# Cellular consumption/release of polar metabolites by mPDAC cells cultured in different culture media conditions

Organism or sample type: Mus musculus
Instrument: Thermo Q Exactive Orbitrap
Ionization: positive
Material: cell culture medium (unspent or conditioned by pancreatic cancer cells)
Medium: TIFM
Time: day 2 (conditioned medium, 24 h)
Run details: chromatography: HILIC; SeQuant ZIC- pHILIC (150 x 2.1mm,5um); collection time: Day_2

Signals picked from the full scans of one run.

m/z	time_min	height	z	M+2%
350.420	14.91	3.9e4	-	-
181.098	14.93	4.9e4	-	-
212.105	14.99	6.4e4	-	-
416.215	14.99	3.9e4	-	-
181.167	15.01	6.6e4	-	-
136.097	15.01	4.1e4	-	-
181.133	15.03	3.5e5	-	-
396.916	15.11	4.6e4	-	-
108.066	15.15	3.7e4	-	-
189.135	15.17	4.6e4	-	-
104.067	15.19	4.5e4	-	-
638.069	15.21	3.7e4	-	-
181.133	15.33	9.3e4	-	-
212.088	15.33	5.8e4	-	-
274.937	15.33	4.0e4	-	-
259.171	15.43	6.6e4	-	-
83.061	15.49	6.9e5	-	-
159.518	15.49	4.0e4	-	-
104.074	15.51	5.7e4	-	-
105.043	15.82	8.0e5	-	-
284.871	15.86	5.4e4	-	-
159.513	15.86	4.1e4	-	-
274.960	15.88	8.6e4	-	-
262.889	15.88	8.3e4	-	-
257.934	15.92	2.0e5	-	-
337.900	15.92	5.0e4	-	-
354.927	15.92	3.7e4	-	-
83.061	15.94	5.9e5	-	-
279.916	15.94	4.3e4	-	-
159.517	16.10	3.9e4	-	-
159.514	16.22	3.9e4	-	-
212.085	16.36	6.8e4	-	-
159.517	16.38	3.8e4	-	-
